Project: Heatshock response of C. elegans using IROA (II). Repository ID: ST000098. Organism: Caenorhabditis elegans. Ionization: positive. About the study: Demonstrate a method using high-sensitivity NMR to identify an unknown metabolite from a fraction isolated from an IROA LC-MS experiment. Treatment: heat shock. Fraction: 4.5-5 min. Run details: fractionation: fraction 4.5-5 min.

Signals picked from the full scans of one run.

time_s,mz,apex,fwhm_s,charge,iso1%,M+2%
279,244.147,7.1e5,3,-,-,-
279,528.146,7.0e5,3,-,-,-
279,359.285,6.4e5,3,-,-,-
279,177.637,4.6e5,2,-,-,-
280,321.063,1.9e6,3,-,-,-
280,332.100,1.4e6,3,-,-,-
280,238.116,1.3e6,5,-,-,-
280,331.096,1.2e6,3,-,-,-
280,289.049,9.5e5,5,-,-,-
280,330.093,5.7e5,3,-,-,-
280,187.097,5.5e5,3,-,-,-
280,290.053,4.7e5,5,-,-,-
280,334.227,4.6e5,6,-,-,-
280,158.118,4.7e5,3,-,-,-
280,321.131,4.3e5,2,-,-,-
280,249.061,4.3e5,2,-,-,-
280,264.154,4.1e5,2,-,-,-
280,261.144,2.9e6,3,-,-,-
280,266.161,2.0e6,5,-,-,-
280,267.165,1.8e6,3,-,-,-
280,262.148,1.6e6,3,-,-,-
280,195.149,1.5e6,3,-,-,-
280,272.181,1.4e6,3,-,-,-
280,271.178,1.4e6,3,-,-,-
280,265.158,9.6e5,4,-,-,-
280,270.175,8.7e5,2,-,-,-
280,268.168,5.8e5,3,-,-,-
280,263.151,5.2e5,3,-,-,-
280,226.185,4.4e5,3,-,-,-
281,280.137,4.1e5,2,-,-,-
281,271.115,3.3e6,2,-,-,-
281,313.151,2.6e6,3,-,-,-
281,272.119,1.6e6,3,1,26,12
281,101.060,1.3e6,3,-,-,-
281,302.114,1.3e6,3,1,20,-
281,281.149,9.3e5,3,-,-,-
281,287.171,9.3e5,3,1,30,-
281,280.146,7.8e5,2,-,-,-
281,279.144,7.1e5,3,-,-,-
281,277.138,6.9e5,3,-,-,-
281,217.155,6.5e5,4,-,-,-
281,106.077,6.3e5,2,-,-,-
281,286.168,6.1e5,3,-,-,-
281,241.105,5.2e5,4,-,-,-
281,276.127,5.1e5,3,-,-,-
281,153.091,5.0e5,4,-,-,-
281,119.070,4.7e5,2,-,-,-
281,278.141,4.5e5,3,-,-,-
282,300.108,5.4e6,3,-,-,-
282,293.134,4.5e6,3,-,-,-
282,301.111,3.5e6,3,-,-,-
282,312.148,2.8e6,3,-,-,-
282,170.129,2.6e6,3,1,11,-
282,292.131,2.4e6,3,-,-,-
282,311.145,1.8e6,3,-,-,-
282,264.087,1.2e6,3,-,-,-
282,291.127,1.1e6,3,-,-,-
282,276.134,1.1e6,3,-,-,-
282,310.141,1.0e6,3,-,-,-
282,265.090,8.7e5,3,-,-,-
282,290.124,5.2e5,3,-,-,-
282,277.130,4.6e5,3,-,-,-
282,123.049,5.5e5,3,-,-,-
282,173.117,5.3e5,4,-,-,-
282,288.117,4.3e5,3,-,-,-
283,155.107,6.3e5,9,-,-,-
283,153.068,7.3e5,3,-,-,-
283,197.078,5.3e5,5,-,-,-
283,304.159,1.8e6,3,1,26,14
283,295.129,1.6e6,3,-,-,-
283,296.132,1.1e6,3,-,-,-
283,300.146,1.0e6,3,-,-,-
283,223.094,8.4e5,3,-,-,-
283,308.172,7.4e5,3,-,-,-
283,309.176,7.1e5,3,-,-,-
283,123.049,6.5e5,5,-,-,-
283,299.142,5.2e5,3,-,-,-
283,412.783,5.0e5,4,2,82,-
283,307.169,4.8e5,3,-,-,-
283,412.282,4.7e5,3,-,-,-
283,301.149,4.5e5,3,-,-,-
284,151.035,1.2e6,9,-,-,-
284,218.139,1.1e6,3,-,-,-
284,246.170,9.6e5,3,-,-,-
284,231.170,8.6e5,3,-,-,-
284,303.156,8.5e5,3,-,-,-
284,186.113,4.7e5,3,-,-,-
284,149.081,5.7e6,3,1,8,-
284,171.063,3.9e6,3,1,7,-
284,319.136,2.1e6,3,1,13,-
284,446.248,5.4e5,3,-,-,-
284,314.181,3.1e6,3,1,12,-
284,146.060,2.8e6,3,1,9,12
284,155.090,2.2e6,3,-,-,-
284,154.087,1.3e6,3,-,-,-
284,147.063,1.2e6,3,-,-,-
284,448.255,1.1e6,3,-,-,-
284,186.149,8.8e5,3,-,-,-
284,297.154,6.6e5,3,-,-,-
284,191.166,6.4e5,3,-,-,-
284,178.117,6.3e5,3,-,-,-
284,342.212,6.0e5,3,-,-,-
284,101.096,5.9e5,3,-,-,-
284,412.226,5.8e5,3,1,43,-
284,411.222,5.2e5,3,-,-,-
284,195.179,4.6e5,3,-,-,-
284,103.075,4.4e5,3,-,-,-
285,209.138,3.5e6,3,1,9,-
285,434.208,1.9e6,3,-,-,-
285,226.165,1.7e6,3,-,-,-
285,172.097,1.2e6,3,-,-,-
285,254.196,1.2e6,3,-,-,-
285,447.252,7.8e5,3,-,-,-
285,128.071,7.6e5,3,-,-,-
285,222.142,7.1e5,3,-,-,-
285,225.152,7.0e5,3,-,-,-
285,293.123,6.2e5,3,-,-,-
285,107.116,5.5e5,3,-,-,-
285,196.183,5.4e5,3,-,-,-
285,229.166,5.3e5,3,-,-,-
285,231.120,5.2e5,3,-,-,-
285,144.102,5.0e5,4,-,-,-
285,177.114,5.0e5,3,-,-,-
285,187.152,4.6e5,3,-,-,-
285,433.204,2.2e6,3,-,-,-
285,323.171,1.5e6,5,-,-,-
285,449.258,1.3e6,3,-,-,-
285,450.261,1.1e6,3,-,-,-
285,325.178,9.7e5,3,-,-,-
285,435.211,9.2e5,4,1,30,-
285,218.129,7.5e5,3,-,-,-
285,324.175,6.5e5,5,-,-,-
285,265.126,6.3e5,3,-,-,-
285,451.265,5.9e5,3,-,-,-
285,252.144,5.7e5,3,-,-,-
285,178.086,2.9e6,3,1,12,-
285,257.100,1.5e6,3,-,-,-
285,160.097,1.3e6,3,1,19,-
285,119.049,8.7e5,3,-,-,-
285,266.130,6.7e5,3,-,-,-
285,258.103,6.5e5,3,1,24,-
285,390.117,6.2e5,3,1,39,-
285,90.082,6.0e5,3,-,-,-
285,264.123,5.1e5,3,-,-,-
285,108.065,4.6e5,3,-,-,-
285,105.055,4.5e5,2,-,-,-
286,265.154,6.0e5,3,-,-,-
286,255.120,5.8e5,4,-,-,-
286,264.151,5.5e5,3,-,-,-
286,263.147,4.5e5,3,-,-,-
286,167.120,5.5e5,2,-,-,-
286,278.212,5.1e5,3,-,-,-
286,478.147,4.4e5,3,-,-,-
287,316.212,2.4e6,3,1,17,-
287,277.130,5.9e5,3,-,-,-
287,215.049,4.5e5,3,-,-,-
287,322.090,4.5e6,3,-,-,-
287,292.131,4.3e6,3,-,-,-
287,293.191,3.1e6,3,2,29,-
287,323.093,3.0e6,3,1,32,8
287,334.130,2.2e6,3,-,-,-
287,291.127,2.2e6,3,-,-,-
287,335.133,2.1e6,3,-,-,-
287,264.087,1.6e6,3,-,-,-
287,333.126,1.3e6,3,-,-,-
287,271.115,1.3e6,3,-,-,-
287,284.170,1.2e6,3,-,-,-
287,265.090,1.1e6,3,-,-,-
287,290.124,9.7e5,3,-,-,-
287,276.127,7.8e5,3,-,-,-
287,332.123,7.7e5,3,-,-,-
287,288.117,7.7e5,4,-,-,-
287,289.121,6.9e5,3,-,-,-
287,585.375,6.8e5,3,1,37,-
287,291.193,6.2e5,2,-,-,-
287,384.060,5.5e5,4,-,-,-
287,412.173,5.1e5,3,-,-,-
287,287.114,4.4e5,3,-,-,-
287,275.124,4.3e5,3,-,-,-
287,285.173,1.4e6,3,-,-,-
287,278.150,1.0e6,3,-,-,-
287,279.153,7.1e5,3,1,32,-
287,286.176,6.1e5,3,-,-,-
287,290.190,5.0e5,3,-,-,-
288,326.181,1.1e6,3,1,22,-
288,141.091,7.5e5,7,-,-,-
288,300.108,4.4e6,3,-,-,-
288,301.111,2.9e6,3,1,33,8
288,225.110,2.4e6,9,1,7,-
288,312.148,2.2e6,3,-,-,-
288,313.151,2.1e6,3,-,-,-
288,167.107,1.7e6,11,1,11,-
288,311.145,1.3e6,3,-,-,-
288,285.095,1.0e6,3,-,-,-
288,248.186,8.2e5,9,-,-,-
288,310.141,7.8e5,3,-,-,-
288,286.098,6.3e5,3,-,-,-
288,178.107,4.6e5,2,-,-,-
289,249.157,1.2e6,3,1,12,-
289,227.089,7.6e5,3,-,-,-
